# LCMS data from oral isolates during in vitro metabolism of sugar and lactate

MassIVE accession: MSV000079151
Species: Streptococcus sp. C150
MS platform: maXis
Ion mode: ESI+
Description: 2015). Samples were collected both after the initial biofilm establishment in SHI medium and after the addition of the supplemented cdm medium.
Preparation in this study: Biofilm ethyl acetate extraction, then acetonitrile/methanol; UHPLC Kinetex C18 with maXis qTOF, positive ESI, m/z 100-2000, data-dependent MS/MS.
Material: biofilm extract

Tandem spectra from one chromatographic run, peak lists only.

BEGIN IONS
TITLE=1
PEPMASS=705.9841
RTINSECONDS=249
381.419 115
382.099 125
387.844 90
445.411 103
463.883 100
475.915 94
513.421 103
517.981 127
560.995 109
602.015 88
625.684 144
644.010 999
645.003 232
646.016 170
END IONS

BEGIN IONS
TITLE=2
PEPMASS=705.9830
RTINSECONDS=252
253.975 129
306.932 102
310.962 104
371.979 104
439.421 105
445.516 113
450.918 102
486.361 125
578.452 116
593.860 104
602.010 141
644.008 999
645.018 114
659.007 109
END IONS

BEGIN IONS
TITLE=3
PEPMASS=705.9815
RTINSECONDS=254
238.960 108
262.881 102
351.010 117
373.993 102
408.955 122
420.477 111
531.012 129
582.016 191
602.022 141
622.027 162
644.009 999
645.016 182
657.965 117
705.985 131
END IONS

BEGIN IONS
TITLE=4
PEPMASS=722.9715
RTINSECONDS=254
219.987 132
280.898 139
304.048 148
387.973 130
392.037 132
457.514 155
461.883 125
466.888 130
472.863 132
482.821 143
488.013 155
516.877 155
644.009 999
645.005 247
END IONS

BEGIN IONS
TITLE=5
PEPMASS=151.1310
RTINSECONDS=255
107.074 50
108.075 54
115.051 66
119.015 74
120.080 123
121.086 52
122.093 56
132.004 99
133.019 58
134.095 610
134.982 46
135.104 999
136.106 217
151.131 279
END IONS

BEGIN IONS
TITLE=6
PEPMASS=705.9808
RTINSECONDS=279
365.977 102
407.917 86
415.955 101
443.012 99
534.228 112
579.070 96
612.902 116
622.031 99
624.963 102
644.011 999
645.021 259
646.016 115
663.413 88
664.665 91
END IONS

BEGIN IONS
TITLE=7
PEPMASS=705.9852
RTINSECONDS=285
86.911 154
291.021 135
337.098 113
456.378 142
468.420 111
491.925 100
502.393 133
538.034 117
602.015 219
643.784 115
644.009 999
645.012 386
685.967 110
705.980 465
END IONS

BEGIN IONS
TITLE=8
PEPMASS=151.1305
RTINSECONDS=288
86.076 40
98.957 36
105.057 38
118.061 36
119.073 32
120.080 102
128.024 40
131.973 35
132.003 42
134.096 287
135.104 999
136.109 70
137.104 44
151.131 130
END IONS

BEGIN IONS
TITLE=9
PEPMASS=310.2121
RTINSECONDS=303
113.963 106
126.024 91
131.116 128
157.048 96
170.010 96
184.120 117
199.983 156
226.062 106
240.011 145
250.178 999
251.184 195
271.253 87
279.187 104
279.836 96
END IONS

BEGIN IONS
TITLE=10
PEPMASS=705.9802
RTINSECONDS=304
158.057 118
406.837 85
436.939 112
460.021 86
462.166 93
472.898 97
539.161 85
564.380 118
577.022 86
602.027 104
644.011 999
645.007 102
646.995 88
705.975 108
END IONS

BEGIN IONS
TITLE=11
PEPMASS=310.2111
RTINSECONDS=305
132.053 121
147.992 113
165.036 106
179.142 110
222.070 119
232.969 125
233.933 113
237.965 145
242.930 106
250.176 999
251.187 217
252.136 115
279.014 151
290.133 127
END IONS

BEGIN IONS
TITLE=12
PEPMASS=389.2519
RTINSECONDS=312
103.001 324
245.066 345
247.005 319
251.974 438
325.359 340
337.149 335
339.815 309
347.986 335
348.994 324
360.006 556
369.018 407
371.120 366
374.859 319
389.248 999
END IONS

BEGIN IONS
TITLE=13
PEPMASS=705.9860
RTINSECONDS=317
147.948 100
333.974 136
340.931 100
388.938 106
436.976 123
520.435 123
526.930 89
562.000 110
562.590 97
600.865 98
601.793 158
644.010 999
645.006 197
705.988 108
END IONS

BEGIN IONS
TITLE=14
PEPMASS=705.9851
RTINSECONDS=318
132.987 156
289.012 140
343.342 128
365.134 116
437.263 132
438.900 138
471.976 108
522.580 142
587.322 108
599.071 108
614.805 106
644.010 999
645.006 476
705.987 184
END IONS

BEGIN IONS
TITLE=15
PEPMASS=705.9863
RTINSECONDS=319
292.916 99
302.350 90
371.066 94
507.531 88
538.422 127
563.541 113
564.863 90
576.128 90
594.545 123
622.025 88
644.010 999
645.014 239
646.006 123
705.985 165
END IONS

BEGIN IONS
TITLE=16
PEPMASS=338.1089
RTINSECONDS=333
134.927 92
164.949 101
177.157 92
196.071 90
199.109 97
205.081 90
223.087 999
275.253 97
295.185 113
308.965 113
309.875 124
311.050 115
319.310 108
338.106 117
END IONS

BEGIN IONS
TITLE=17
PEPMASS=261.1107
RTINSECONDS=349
101.953 199
101.969 127
109.077 139
124.953 127
147.003 158
174.989 129
191.027 182
197.098 139
201.094 127
201.987 137
237.974 139
245.936 129
259.117 144
261.110 999
END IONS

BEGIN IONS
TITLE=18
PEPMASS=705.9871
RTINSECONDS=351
280.972 86
364.402 114
365.905 95
418.451 106
428.382 86
429.845 95
582.012 85
605.381 85
615.881 85
631.972 82
643.954 99
644.010 999
645.010 109
648.631 94
END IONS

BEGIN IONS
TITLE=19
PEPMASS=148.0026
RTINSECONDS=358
90.982 50
103.053 82
104.009 81
106.005 177
106.063 42
110.095 75
120.080 199
122.095 62
124.015 50
130.952 58
131.060 50
132.001 124
134.096 349
135.103 999
END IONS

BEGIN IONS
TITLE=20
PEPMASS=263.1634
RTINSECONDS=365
114.073 135
119.963 171
136.925 133
147.878 106
161.072 171
172.084 131
190.957 147
208.981 110
214.933 156
221.939 113
237.167 108
237.968 144
261.112 248
263.161 999
END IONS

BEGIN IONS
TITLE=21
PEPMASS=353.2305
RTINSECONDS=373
179.112 85
200.874 87
239.117 76
270.932 110
271.102 80
273.065 76
281.893 72
284.016 73
297.985 77
311.067 73
313.275 69
333.152 85
351.187 80
353.228 999
END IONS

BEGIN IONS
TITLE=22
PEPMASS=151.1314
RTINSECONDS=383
91.050 40
93.074 30
109.091 38
119.067 29
120.080 132
121.093 29
122.098 31
123.092 37
134.096 343
135.103 999
136.109 124
138.091 40
148.115 39
151.128 243
END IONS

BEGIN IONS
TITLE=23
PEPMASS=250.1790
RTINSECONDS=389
161.059 129
162.969 189
171.065 135
180.099 121
186.950 102
191.938 107
193.925 100
196.950 113
198.088 131
204.947 131
205.932 100
212.010 100
248.140 117
250.177 999
END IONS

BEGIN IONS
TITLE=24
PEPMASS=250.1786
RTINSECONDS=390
132.912 90
146.994 73
161.137 68
165.978 74
174.093 78
189.032 72
195.042 80
202.009 64
208.910 64
215.047 76
216.037 72
220.081 63
243.045 87
250.177 999
END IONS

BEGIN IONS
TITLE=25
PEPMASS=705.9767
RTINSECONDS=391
157.016 140
327.229 112
331.194 133
436.843 117
482.183 121
545.859 128
550.864 110
563.537 112
601.148 119
608.092 110
644.005 999
644.997 126
664.049 144
705.982 181
END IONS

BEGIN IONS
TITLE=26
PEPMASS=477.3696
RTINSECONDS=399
250.051 72
250.176 999
251.179 309
252.188 73
313.207 86
329.071 66
335.886 101
382.909 72
414.447 73
431.771 64
433.948 73
439.380 83
449.685 87
452.873 73
END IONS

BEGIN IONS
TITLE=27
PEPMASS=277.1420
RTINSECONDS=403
157.910 83
165.901 93
166.941 79
171.042 87
178.961 103
201.047 126
206.921 112
211.938 106
221.921 90
225.039 81
230.952 87
235.961 87
275.158 92
277.141 999
END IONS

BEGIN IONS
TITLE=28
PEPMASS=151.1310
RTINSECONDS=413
91.054 31
94.069 32
103.053 32
108.079 35
118.062 37
120.079 127
122.095 33
134.068 29
134.095 342
135.104 999
136.108 154
149.059 39
149.124 32
151.129 295
END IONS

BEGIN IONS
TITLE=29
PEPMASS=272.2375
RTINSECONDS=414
128.953 165
152.158 175
157.910 120
169.984 154
171.962 139
192.937 132
193.997 149
200.099 128
201.038 163
230.104 132
231.035 274
244.141 123
269.058 132
272.237 999
END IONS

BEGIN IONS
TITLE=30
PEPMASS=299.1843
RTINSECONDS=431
121.104 89
149.008 92
183.049 89
184.093 110
185.925 87
238.893 98
240.221 89
252.971 86
253.173 80
257.246 130
258.253 151
267.972 86
281.169 92
299.183 999
END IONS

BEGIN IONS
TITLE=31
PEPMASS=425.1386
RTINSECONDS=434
197.006 112
227.050 86
249.938 95
271.915 88
301.147 83
307.232 95
336.203 93
342.863 93
357.976 135
361.139 109
370.177 121
382.816 85
423.195 90
425.136 999
END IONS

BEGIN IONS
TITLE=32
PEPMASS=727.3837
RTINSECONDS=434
140.141 86
338.122 70
341.208 210
401.021 73
409.161 999
410.166 139
411.167 92
411.177 83
414.949 87
475.997 77
525.815 100
603.014 81
647.836 99
698.271 72
END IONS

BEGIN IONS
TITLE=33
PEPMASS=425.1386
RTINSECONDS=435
210.951 135
227.053 144
228.994 160
242.964 121
249.894 183
257.048 133
272.931 127
295.190 115
311.692 125
314.208 121
315.216 162
351.932 115
357.765 117
425.135 999
END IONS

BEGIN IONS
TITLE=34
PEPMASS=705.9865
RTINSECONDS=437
133.086 126
134.943 106
140.004 140
323.209 107
450.665 95
497.968 98
520.002 106
563.546 126
615.170 95
629.249 100
644.011 999
645.012 155
646.003 100
685.988 104
END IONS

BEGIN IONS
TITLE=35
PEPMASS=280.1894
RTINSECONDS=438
101.949 123
127.885 91
144.957 83
162.974 83
178.019 76
182.936 84
185.929 75
195.903 87
197.920 87
214.924 87
221.978 75
228.997 84
262.159 79
280.189 999
END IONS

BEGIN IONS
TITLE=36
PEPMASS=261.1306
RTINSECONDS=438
119.052 714
119.959 584
142.127 584
147.117 791
164.970 766
167.144 766
181.156 662
181.180 623
199.947 869
202.114 714
202.904 662
205.064 649
221.160 818
223.192 999
END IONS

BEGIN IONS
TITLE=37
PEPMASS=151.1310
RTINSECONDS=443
118.063 48
120.080 99
132.003 29
134.096 454
135.104 999
136.107 145
148.114 31
151.131 134
END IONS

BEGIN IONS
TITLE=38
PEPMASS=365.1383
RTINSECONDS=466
107.971 155
192.860 173
247.089 158
248.072 142
251.971 146
252.910 149
253.037 144
266.290 144
269.052 151
275.154 155
282.040 142
288.038 151
333.196 158
365.136 999
END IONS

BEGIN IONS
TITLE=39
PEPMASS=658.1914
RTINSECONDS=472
117.081 33
555.156 53
557.076 47
557.163 213
558.159 114
560.599 40
577.299 42
594.909 44
614.184 98
616.176 999
617.177 358
618.183 228
644.674 38
650.122 37
END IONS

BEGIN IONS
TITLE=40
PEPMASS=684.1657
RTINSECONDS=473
331.904 145
500.198 117
521.136 329
522.133 289
534.495 134
593.165 205
611.616 117
638.147 270
638.674 121
644.024 214
654.171 180
656.168 999
657.169 419
684.168 155
END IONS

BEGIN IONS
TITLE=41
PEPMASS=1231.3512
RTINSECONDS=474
115.036 103
569.170 102
569.210 95
571.177 358
572.177 170
597.176 105
615.167 999
616.165 389
617.172 137
897.665 105
899.049 133
907.729 102
1229.336 130
1231.345 335
END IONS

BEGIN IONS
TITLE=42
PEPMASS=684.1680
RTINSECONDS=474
521.143 173
522.140 102
577.137 89
594.162 84
616.178 122
626.153 82
638.166 199
639.166 105
644.000 94
654.167 201
656.169 999
657.165 321
658.171 173
684.166 164
END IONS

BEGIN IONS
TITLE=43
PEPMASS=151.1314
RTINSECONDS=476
92.901 25
93.074 31
107.075 30
119.071 42
120.079 164
121.025 27
121.083 28
122.096 42
134.096 342
135.104 999
135.142 27
136.106 106
148.111 47
151.130 315
END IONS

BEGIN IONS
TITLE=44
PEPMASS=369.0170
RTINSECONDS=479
132.889 86
138.993 102
232.923 88
249.969 103
260.968 93
268.041 105
268.262 999
319.072 94
324.165 96
328.065 97
346.076 267
348.008 110
349.004 167
361.078 107
END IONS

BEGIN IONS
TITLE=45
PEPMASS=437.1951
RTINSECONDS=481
141.980 49
162.923 42
168.989 42
289.950 37
302.929 49
310.149 49
371.070 40
374.020 40
380.961 55
391.065 37
404.032 49
417.008 48
434.911 47
437.192 999
END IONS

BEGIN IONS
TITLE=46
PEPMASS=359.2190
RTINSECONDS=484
151.005 134
163.077 79
204.945 97
210.917 104
225.966 91
252.126 83
276.931 90
288.157 80
336.113 80
337.025 122
355.188 82
356.082 79
357.233 160
359.217 999
END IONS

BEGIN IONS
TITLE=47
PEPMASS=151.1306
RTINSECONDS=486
105.059 23
120.081 118
121.083 47
122.094 59
128.022 23
132.004 35
134.095 266
135.104 999
136.106 111
151.132 269
END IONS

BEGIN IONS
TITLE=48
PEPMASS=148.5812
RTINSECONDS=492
96.045 24
106.003 39
107.070 22
108.079 29
118.065 43
119.078 30
120.081 45
121.088 21
124.016 23
133.091 20
134.095 374
135.104 999
136.108 45
147.032 26
END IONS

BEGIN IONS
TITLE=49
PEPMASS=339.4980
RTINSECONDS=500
100.075 42
132.983 42
156.958 42
205.076 43
226.226 51
247.116 70
271.152 56
276.109 61
276.953 47
285.224 48
321.319 47
326.056 44
328.162 52
337.104 999
END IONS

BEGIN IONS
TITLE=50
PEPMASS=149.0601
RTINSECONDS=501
104.045 37
105.032 249
106.033 44
106.062 67
120.082 81
121.085 34
122.090 34
124.016 40
132.003 49
134.097 599
135.104 999
135.988 36
136.107 97
149.058 589
END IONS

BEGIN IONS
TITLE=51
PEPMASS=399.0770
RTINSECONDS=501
105.031 176
121.970 112
149.061 173
150.065 106
160.992 301
178.998 222
197.011 180
269.030 118
283.959 98
337.095 164
355.988 107
359.994 102
371.080 102
399.074 999
END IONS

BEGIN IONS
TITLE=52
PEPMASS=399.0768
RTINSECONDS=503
105.030 132
149.059 504
150.068 119
160.991 221
161.990 121
178.998 353
197.015 240
215.020 163
267.962 116
338.109 167
357.988 123
358.986 118
397.292 202
399.072 999
END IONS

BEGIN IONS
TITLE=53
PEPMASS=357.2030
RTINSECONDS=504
128.114 96
145.999 101
149.057 117
155.084 106
180.067 103
191.068 108
247.963 134
288.075 134
311.949 111
315.131 94
332.299 101
336.656 93
355.277 180
357.204 999
END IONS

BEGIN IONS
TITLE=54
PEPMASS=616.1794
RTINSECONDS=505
337.104 107
497.145 37
498.149 103
499.147 37
539.154 36
543.157 47
555.164 72
556.171 55
557.163 631
558.164 248
559.173 64
594.385 36
614.179 91
616.175 999
END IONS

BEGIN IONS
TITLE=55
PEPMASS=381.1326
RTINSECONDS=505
150.062 73
171.112 61
252.882 66
314.008 64
314.206 66
326.880 72
334.247 69
347.930 61
359.024 71
360.019 88
361.154 61
361.196 90
379.257 65
381.130 999
END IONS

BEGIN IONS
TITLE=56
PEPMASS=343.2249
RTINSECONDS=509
121.097 125
163.077 109
199.067 90
204.908 92
282.081 111
283.011 97
301.144 99
302.970 96
304.892 90
310.341 99
317.172 106
324.240 87
341.206 280
343.224 999
END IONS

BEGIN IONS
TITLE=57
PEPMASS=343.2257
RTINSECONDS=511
100.073 87
105.035 99
163.081 115
196.961 83
248.145 117
260.239 94
269.917 119
279.975 99
298.900 99
301.009 119
303.164 105
308.294 87
341.204 300
343.223 999
END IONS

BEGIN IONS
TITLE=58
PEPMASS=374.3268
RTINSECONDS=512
164.939 133
176.007 116
211.105 114
255.231 999
274.017 120
289.984 150
304.083 118
308.004 116
323.958 158
344.945 137
347.997 204
348.998 139
353.173 118
374.327 222
END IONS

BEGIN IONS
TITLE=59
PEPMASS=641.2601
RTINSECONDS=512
227.176 669
324.108 494
329.216 999
391.147 525
392.775 556
400.161 618
428.045 762
476.185 999
476.219 649
564.901 536
602.389 608
609.230 659
622.026 566
634.608 494
END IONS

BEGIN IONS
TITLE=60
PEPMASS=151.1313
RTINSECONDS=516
107.070 62
110.007 34
120.080 189
121.086 36
122.087 21
122.099 26
133.092 41
134.096 378
135.045 22
135.104 999
136.107 155
139.062 23
148.110 41
151.129 190
END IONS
